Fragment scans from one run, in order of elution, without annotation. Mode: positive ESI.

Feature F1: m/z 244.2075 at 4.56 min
Peak m/z	norm. int.
91.054	11
117.067	12
131.063	12
133.076	14
159.104	13
172.110	27
184.124	12
191.110	11
227.129	12
244.208	100

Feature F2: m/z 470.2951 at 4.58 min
Peak m/z	norm. int.
124.114	9
125.104	8
215.128	100
216.132	27
259.156	14
279.087	8
281.008	8
303.186	8
435.251	9
435.317	9

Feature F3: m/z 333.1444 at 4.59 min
Peak m/z	norm. int.
161.072	17
185.073	13
199.087	25
200.091	13
227.119	100
228.122	14
237.103	66
255.113	70
256.118	13
283.105	16

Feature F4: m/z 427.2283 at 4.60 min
Peak m/z	norm. int.
131.092	11
185.124	10
205.084	11
262.979	12
290.056	12
311.148	10
314.113	12
319.205	11
379.291	12
427.227	100

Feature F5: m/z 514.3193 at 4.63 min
Peak m/z	norm. int.
80.065	10
133.089	10
141.945	9
215.132	100
215.170	9
216.138	10
259.158	26
303.180	16
322.218	10
479.293	10

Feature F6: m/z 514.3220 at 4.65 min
Peak m/z	norm. int.
68.931	15
109.101	15
125.099	14
131.069	14
135.107	14
189.106	13
215.127	100
260.191	15
303.187	17
479.289	22

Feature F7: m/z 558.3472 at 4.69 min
Peak m/z	norm. int.
175.104	11
177.113	14
195.123	10
215.128	100
216.135	15
259.152	20
303.178	15
312.947	10
378.919	12
479.289	10

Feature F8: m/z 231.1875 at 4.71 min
Peak m/z	norm. int.
97.970	4
104.057	4
131.059	9
132.068	58
133.071	10
145.077	21
146.083	7
207.206	4
211.780	4
231.186	100

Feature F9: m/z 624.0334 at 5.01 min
Peak m/z	norm. int.
393.973	4
413.978	5
475.993	4
477.989	7
540.005	16
558.012	5
622.028	100

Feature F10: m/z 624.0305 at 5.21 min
Peak m/z	norm. int.
393.972	4
475.993	4
477.989	6
540.007	15
558.016	3
622.030	100
624.032	3

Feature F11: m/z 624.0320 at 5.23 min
Peak m/z	norm. int.
477.992	4
540.004	13
558.013	3
622.029	100

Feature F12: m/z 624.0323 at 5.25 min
Peak m/z	norm. int.
393.969	4
477.987	6
540.008	13
558.016	5
622.029	100

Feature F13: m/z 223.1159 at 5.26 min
Peak m/z	norm. int.
121.026	12
149.024	100
151.059	16
157.103	33
161.042	21
162.049	47
163.060	19
175.060	22
176.068	21
177.072	20

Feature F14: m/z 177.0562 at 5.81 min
Peak m/z	norm. int.
55.025	3
93.034	23
94.038	3
121.029	48
122.031	5
149.024	100
149.874	3
150.028	15

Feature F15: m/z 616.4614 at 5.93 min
Peak m/z	norm. int.
163.069	58
174.954	50
175.131	59
184.897	52
258.114	52
273.982	55
304.975	53
331.945	52
540.008	100
558.021	71

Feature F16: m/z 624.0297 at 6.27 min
Peak m/z	norm. int.
393.968	3
455.985	3
475.989	4
477.990	7
540.006	14
541.007	3
558.015	5
622.029	100

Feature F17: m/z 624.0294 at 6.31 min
Peak m/z	norm. int.
455.988	3
477.990	5
540.005	11
558.014	4
622.030	100

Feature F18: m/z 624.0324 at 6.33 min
Peak m/z	norm. int.
393.977	3
455.986	4
475.996	3
477.987	6
540.005	12
558.016	6
622.029	100
624.034	3

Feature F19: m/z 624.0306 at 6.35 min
Peak m/z	norm. int.
393.970	3
415.973	4
475.992	3
477.989	4
540.004	12
558.015	4
622.029	100

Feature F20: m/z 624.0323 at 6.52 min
Peak m/z	norm. int.
393.974	4
455.987	3
475.997	4
477.992	7
540.006	14
541.013	4
558.014	4
622.030	100

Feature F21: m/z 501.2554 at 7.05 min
Peak m/z	norm. int.
104.991	15
155.017	10
186.895	9
186.999	9
211.138	8
236.984	9
268.990	9
353.908	9
394.897	8
501.256	100

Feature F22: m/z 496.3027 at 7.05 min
Peak m/z	norm. int.
70.077	12
107.049	17
141.065	32
149.060	18
159.078	60
201.088	100
219.099	19
307.131	18
367.145	11
368.154	17

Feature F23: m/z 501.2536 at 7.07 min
Peak m/z	norm. int.
104.988	26
185.154	14
186.995	14
201.093	14
223.075	23
256.942	14
337.114	14
350.709	15
415.185	15
501.260	100

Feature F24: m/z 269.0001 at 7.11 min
Peak m/z	norm. int.
50.912	9
98.983	100
100.984	10
104.992	12
121.097	6
153.127	12
161.135	11
177.089	9
186.979	10
252.152	11

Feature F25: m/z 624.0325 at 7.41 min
Peak m/z	norm. int.
393.969	6
415.973	3
475.987	3
477.990	6
540.007	12
558.014	5
622.029	100
624.038	3

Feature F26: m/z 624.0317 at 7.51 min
Peak m/z	norm. int.
393.971	4
415.970	3
455.992	4
475.993	3
477.989	7
540.007	17
558.013	5
622.030	100

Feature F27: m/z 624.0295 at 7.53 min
Peak m/z	norm. int.
393.972	5
415.976	3
455.988	3
475.997	4
477.995	6
540.003	15
541.018	4
558.015	4
622.030	100

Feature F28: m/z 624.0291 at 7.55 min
Peak m/z	norm. int.
393.971	5
413.973	4
477.988	6
540.009	16
541.008	3
558.016	4
622.030	100

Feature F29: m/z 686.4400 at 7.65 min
Peak m/z	norm. int.
172.979	29
186.998	37
345.841	31
422.777	29
441.225	26
518.915	25
529.871	29
562.883	31
569.412	26
686.437	100

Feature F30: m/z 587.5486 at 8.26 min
Peak m/z	norm. int.
104.994	20
184.889	36
186.993	31
253.990	20
262.986	28
264.190	20
476.032	21
505.030	22
558.008	35
587.544	100

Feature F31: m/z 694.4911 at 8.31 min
Peak m/z	norm. int.
186.999	28
439.205	34
495.268	100
496.267	63
551.326	87
552.338	38
607.395	66
608.393	61
663.453	74
664.454	42

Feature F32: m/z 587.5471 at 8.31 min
Peak m/z	norm. int.
71.046	8
104.990	10
147.116	9
186.999	10
203.111	9
278.896	10
344.978	16
351.160	9
425.216	14
587.541	100

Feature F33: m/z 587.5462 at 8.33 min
Peak m/z	norm. int.
262.979	25
269.943	13
326.953	12
337.871	12
343.135	13
344.987	17
358.137	12
425.210	14
439.036	13
587.550	100

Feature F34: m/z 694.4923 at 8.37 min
Peak m/z	norm. int.
439.195	29
495.266	42
496.265	26
551.329	100
552.331	25
553.327	27
607.390	73
608.399	44
663.453	73
664.461	37

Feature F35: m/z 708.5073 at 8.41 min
Peak m/z	norm. int.
228.987	39
439.200	41
495.265	93
496.270	30
551.330	83
552.331	43
607.391	100
608.391	28
663.452	84
664.452	56

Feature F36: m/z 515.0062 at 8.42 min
Peak m/z	norm. int.
104.991	32
128.954	13
145.100	12
186.999	100
189.003	12
207.018	15
266.895	17
269.002	46
326.940	13
389.130	15

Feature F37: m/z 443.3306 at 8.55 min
Peak m/z	norm. int.
104.998	100
137.093	61
174.931	54
223.110	52
277.953	54
290.948	52
352.679	51
356.893	65
362.126	51
388.420	56

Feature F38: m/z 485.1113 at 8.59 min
Peak m/z	norm. int.
209.031	18
223.067	14
226.060	24
227.039	24
228.042	24
283.057	15
283.176	14
286.009	15
299.065	16
485.114	100

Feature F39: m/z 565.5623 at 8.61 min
Peak m/z	norm. int.
244.945	11
268.996	12
281.295	14
282.283	100
299.305	23
309.330	19
310.311	55
311.313	21
485.109	14
565.567	14

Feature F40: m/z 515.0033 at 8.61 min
Peak m/z	norm. int.
104.991	42
184.887	18
186.998	100
228.004	10
266.892	12
269.001	26
287.084	12
293.988	11
370.120	12
513.444	10

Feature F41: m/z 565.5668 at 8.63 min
Peak m/z	norm. int.
104.989	20
281.301	16
282.283	100
283.279	31
309.332	11
310.314	61
311.317	28
359.022	13
425.045	11
511.860	11

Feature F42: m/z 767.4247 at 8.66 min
Peak m/z	norm. int.
186.996	20
284.979	12
372.165	12
425.381	12
439.152	22
453.168	12
685.439	100
686.434	35
687.439	20
688.447	12

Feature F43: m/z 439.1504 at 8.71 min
Peak m/z	norm. int.
125.019	13
227.216	20
277.970	13
298.953	16
336.224	15
357.153	100
358.156	36
358.243	13
373.144	14
399.177	18

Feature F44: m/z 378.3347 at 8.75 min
Peak m/z	norm. int.
128.959	8
131.145	10
184.894	13
186.995	11
213.151	10
234.889	9
305.055	11
324.080	10
324.127	11
378.337	100

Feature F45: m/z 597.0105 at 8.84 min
Peak m/z	norm. int.
104.992	28
129.991	29
173.133	21
184.889	39
186.997	100
249.001	22
268.997	69
282.289	22
348.898	29
371.157	22

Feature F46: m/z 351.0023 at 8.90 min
Peak m/z	norm. int.
88.892	9
104.992	100
129.088	9
133.051	9
184.892	35
184.978	12
186.996	37
244.939	10
268.960	11
268.999	21

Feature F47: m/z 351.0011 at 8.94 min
Peak m/z	norm. int.
104.992	100
119.084	10
156.052	11
157.062	10
184.890	34
185.000	10
186.997	74
187.998	12
269.001	23
349.191	10

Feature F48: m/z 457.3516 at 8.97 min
Peak m/z	norm. int.
104.992	9
129.988	8
163.153	11
186.996	9
260.140	8
293.996	9
294.121	8
305.000	8
438.386	9
457.350	100

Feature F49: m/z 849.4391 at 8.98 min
Peak m/z	norm. int.
186.121	12
190.114	11
242.858	12
439.142	13
440.145	13
685.436	100
686.359	13
686.437	47
687.435	20
736.888	11

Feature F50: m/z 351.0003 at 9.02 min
Peak m/z	norm. int.
70.999	11
86.070	11
104.991	100
149.093	14
166.197	12
166.934	12
184.889	28
186.995	60
269.000	35
349.237	10

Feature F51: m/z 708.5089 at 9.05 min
Peak m/z	norm. int.
439.199	21
495.266	93
496.268	32
551.328	97
552.331	35
607.391	100
608.395	36
663.454	73
664.452	36
665.458	12

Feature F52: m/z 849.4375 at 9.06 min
Peak m/z	norm. int.
104.993	14
128.956	12
186.996	23
190.138	13
246.956	13
351.007	15
430.901	13
663.776	13
685.439	100
686.438	48

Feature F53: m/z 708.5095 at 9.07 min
Peak m/z	norm. int.
439.204	11
495.266	62
496.270	24
551.329	100
552.329	29
607.390	67
608.393	28
663.453	60
664.456	29
665.463	10

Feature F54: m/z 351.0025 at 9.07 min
Peak m/z	norm. int.
104.992	100
129.986	11
151.933	10
164.925	12
184.891	35
184.981	10
186.889	17
186.997	59
188.003	10
244.839	9

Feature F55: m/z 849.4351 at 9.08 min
Peak m/z	norm. int.
186.996	17
187.125	9
326.037	10
372.947	9
408.945	9
409.242	9
532.836	9
685.441	100
686.441	23
687.440	10

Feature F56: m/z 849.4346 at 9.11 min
Peak m/z	norm. int.
104.992	12
185.107	13
187.002	20
188.145	25
212.000	10
453.172	10
561.896	10
685.436	100
686.435	37
687.443	20

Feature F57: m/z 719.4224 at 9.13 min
Peak m/z	norm. int.
152.141	4
172.984	3
184.891	5
186.997	6
228.984	10
308.140	5
475.196	5
619.391	4
663.465	5
719.421	100

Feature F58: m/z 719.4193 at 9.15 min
Peak m/z	norm. int.
188.000	10
228.983	27
233.046	10
266.893	11
307.123	10
308.885	11
362.955	10
441.248	17
453.168	11
719.423	100

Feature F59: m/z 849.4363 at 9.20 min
Peak m/z	norm. int.
104.992	13
186.990	16
228.980	12
269.002	14
270.004	14
294.002	14
441.947	13
685.435	100
686.437	47
687.440	24

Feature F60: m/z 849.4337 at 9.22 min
Peak m/z	norm. int.
104.993	10
184.893	9
186.996	15
214.967	12
254.993	14
346.781	10
439.865	10
685.431	100
686.437	49
702.988	10

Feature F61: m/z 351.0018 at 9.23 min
Peak m/z	norm. int.
104.992	100
184.859	8
184.890	38
185.891	15
186.998	25
205.889	8
225.901	11
257.859	8
268.994	19
310.203	9

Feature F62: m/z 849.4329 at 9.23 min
Peak m/z	norm. int.
187.124	10
189.134	12
211.994	12
302.256	10
373.905	10
515.027	11
685.436	100
686.440	77
687.459	14
703.438	10

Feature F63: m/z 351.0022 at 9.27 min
Peak m/z	norm. int.
52.045	9
104.992	100
105.999	10
106.994	11
184.889	51
186.998	45
207.883	9
247.169	10
261.151	11
268.997	24

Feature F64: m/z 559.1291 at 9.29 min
Peak m/z	norm. int.
223.065	23
225.061	18
227.050	15
268.997	19
282.050	13
287.008	16
300.066	16
356.068	28
357.066	37
559.131	100

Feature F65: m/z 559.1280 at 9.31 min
Peak m/z	norm. int.
223.064	34
224.064	22
225.065	22
227.043	24
281.055	24
355.075	23
356.068	16
357.075	24
358.072	27
559.131	100

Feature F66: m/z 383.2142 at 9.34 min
Peak m/z	norm. int.
104.998	10
149.135	12
184.893	11
214.230	9
219.227	7
301.216	100
302.208	15
303.207	10
303.231	10
322.168	9

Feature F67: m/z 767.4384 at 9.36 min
Peak m/z	norm. int.
102.128	17
108.087	12
125.015	9
404.198	10
429.183	11
457.229	17
685.437	100
685.994	9
686.431	65
687.454	24

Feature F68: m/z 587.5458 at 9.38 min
Peak m/z	norm. int.
104.990	9
136.001	9
187.000	9
232.009	10
270.021	9
344.238	9
371.156	15
481.201	10
585.532	11
587.547	100

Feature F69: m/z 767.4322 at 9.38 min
Peak m/z	norm. int.
102.136	13
137.109	11
186.998	12
371.172	13
416.975	11
453.168	16
685.435	100
685.515	15
686.434	36
687.447	12

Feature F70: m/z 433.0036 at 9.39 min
Peak m/z	norm. int.
68.958	13
96.099	12
104.990	65
105.995	13
184.891	28
185.891	15
186.860	12
186.997	100
268.999	26
282.106	13

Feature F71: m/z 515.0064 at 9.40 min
Peak m/z	norm. int.
89.889	12
104.993	27
128.954	11
184.888	51
184.981	14
186.997	100
187.031	15
266.891	17
269.003	99
394.925	11

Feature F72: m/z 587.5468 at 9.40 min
Peak m/z	norm. int.
133.083	8
134.094	8
186.996	12
268.888	8
323.294	9
393.978	9
401.835	9
427.299	9
521.228	8
587.549	100

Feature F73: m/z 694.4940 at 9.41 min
Peak m/z	norm. int.
186.997	17
495.265	49
496.272	27
551.324	76
552.334	45
607.391	100
608.393	17
663.453	60
664.460	26
665.461	23

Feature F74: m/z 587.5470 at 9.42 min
Peak m/z	norm. int.
161.021	7
186.996	7
252.181	8
331.888	6
343.206	7
345.423	6
386.893	7
463.992	7
585.534	7
587.552	100

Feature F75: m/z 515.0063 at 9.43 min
Peak m/z	norm. int.
104.991	29
164.880	8
184.890	23
186.997	100
213.230	8
266.897	21
269.003	37
270.006	10
371.167	12
429.348	9

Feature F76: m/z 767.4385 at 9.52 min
Peak m/z	norm. int.
102.125	14
127.143	16
294.016	24
329.967	16
460.243	13
626.133	16
685.438	100
686.442	56
687.455	21
716.503	13

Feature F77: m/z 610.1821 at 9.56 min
Peak m/z	norm. int.
149.044	46
221.087	41
239.095	41
281.051	51
282.280	53
299.059	56
310.314	43
355.073	100
356.073	53
565.569	54

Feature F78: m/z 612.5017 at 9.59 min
Peak m/z	norm. int.
133.086	31
184.893	26
221.086	48
267.005	39
282.276	64
285.011	29
286.010	35
355.071	100
356.070	57
357.070	45

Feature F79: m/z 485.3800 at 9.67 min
Peak m/z	norm. int.
129.992	8
186.993	6
225.883	5
236.911	6
255.047	7
284.848	6
318.989	6
346.896	6
465.883	7
485.383	100

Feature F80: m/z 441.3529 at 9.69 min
Peak m/z	norm. int.
104.992	6
135.082	7
179.071	5
184.975	6
194.878	6
375.024	5
377.250	6
413.510	5
439.277	6
441.356	100

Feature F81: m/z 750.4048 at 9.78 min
Peak m/z	norm. int.
176.134	11
269.002	12
295.179	9
465.973	10
667.224	10
685.460	15
709.377	100
710.384	26
711.383	58
712.376	16

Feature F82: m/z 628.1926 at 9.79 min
Peak m/z	norm. int.
223.065	53
225.045	22
267.001	30
281.052	26
285.012	22
299.064	34
341.019	20
355.071	100
356.074	38
371.102	25

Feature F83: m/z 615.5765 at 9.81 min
Peak m/z	norm. int.
141.063	8
168.102	9
186.995	10
269.003	14
355.077	11
371.168	10
385.179	11
467.171	11
613.552	17
615.578	100

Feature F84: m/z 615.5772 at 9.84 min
Peak m/z	norm. int.
129.989	11
133.088	13
184.892	21
268.997	16
304.871	11
351.846	11
356.081	13
357.343	11
417.051	19
615.581	100

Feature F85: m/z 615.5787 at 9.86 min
Peak m/z	norm. int.
124.085	16
133.086	21
177.112	13
199.121	12
227.204	26
282.066	14
300.037	14
356.066	12
371.155	26
615.580	100

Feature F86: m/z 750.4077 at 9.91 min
Peak m/z	norm. int.
260.156	9
385.189	10
560.535	9
694.350	10
709.378	100
709.943	10
710.382	53
711.380	74
711.479	13
712.383	46

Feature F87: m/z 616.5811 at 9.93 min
Peak m/z	norm. int.
157.126	39
227.211	36
331.178	38
357.072	35
371.155	36
537.365	55
559.516	80
560.522	46
613.434	36
616.580	100

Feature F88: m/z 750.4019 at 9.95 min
Peak m/z	norm. int.
233.168	5
269.000	5
685.427	6
693.382	6
709.212	5
709.382	100
710.382	41
711.378	50
712.379	25
713.377	6

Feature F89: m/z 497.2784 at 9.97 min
Peak m/z	norm. int.
104.990	17
161.130	11
195.128	13
224.221	13
343.021	12
365.197	16
387.178	11
441.212	46
442.225	12
497.278	100

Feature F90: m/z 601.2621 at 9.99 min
Peak m/z	norm. int.
497.284	4
519.260	100
520.263	41
521.270	14

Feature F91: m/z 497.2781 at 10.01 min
Peak m/z	norm. int.
104.984	6
221.151	6
364.180	6
365.192	8
385.152	6
413.275	14
414.269	8
441.216	23
442.214	7
497.281	100

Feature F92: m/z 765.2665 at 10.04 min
Peak m/z	norm. int.
519.259	100
520.265	28
521.259	22
603.381	14
627.433	13
683.265	21
683.313	13
684.294	21
685.445	26
686.429	22

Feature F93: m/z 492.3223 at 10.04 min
Peak m/z	norm. int.
131.118	18
251.049	45
266.887	25
307.112	100
308.118	40
363.174	92
364.180	27
364.237	23
419.235	42
475.293	20

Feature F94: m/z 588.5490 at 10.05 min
Peak m/z	norm. int.
130.163	42
244.174	36
283.283	40
286.970	46
325.252	36
329.917	40
519.268	85
520.262	46
520.290	46
588.547	100

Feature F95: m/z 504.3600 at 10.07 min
Peak m/z	norm. int.
235.055	19
236.060	10
291.114	44
347.177	100
348.181	19
403.241	38
404.244	15
459.298	12
501.389	14
502.369	10

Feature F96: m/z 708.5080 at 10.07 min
Peak m/z	norm. int.
495.269	90
496.272	41
551.327	100
552.332	28
607.387	76
608.392	33
663.454	76
664.454	33
665.447	17
665.484	18

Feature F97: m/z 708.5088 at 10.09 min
Peak m/z	norm. int.
439.202	34
495.268	90
496.273	40
551.328	100
552.332	45
607.389	91
608.395	34
609.406	17
663.453	67
664.456	35

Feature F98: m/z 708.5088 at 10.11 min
Peak m/z	norm. int.
439.207	16
495.265	100
496.267	31
551.328	89
552.330	35
607.391	91
608.397	35
609.403	17
663.456	94
664.456	36

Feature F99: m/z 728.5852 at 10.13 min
Peak m/z	norm. int.
117.089	8
133.086	12
177.117	7
459.276	7
685.434	100
686.436	53
687.452	18
711.564	13
712.562	13
728.595	10

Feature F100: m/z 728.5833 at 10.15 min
Peak m/z	norm. int.
177.109	7
371.018	6
565.423	6
685.438	100
685.537	8
686.443	84
686.532	9
687.443	15
688.431	6
725.390	6

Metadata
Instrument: impact
Study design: Marine sea surface water and sea spray aerosol samples were collected over a period of weeks in a mesocosm-type study (CAICE). Surface water was extracted on C18 or carbon (CARB) solid-phase filters and compared with aerosol samples by LC-MS.
Run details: method: injection 20 uL; material: sea surface water; extract: carbon solid-phase filter
Dataset: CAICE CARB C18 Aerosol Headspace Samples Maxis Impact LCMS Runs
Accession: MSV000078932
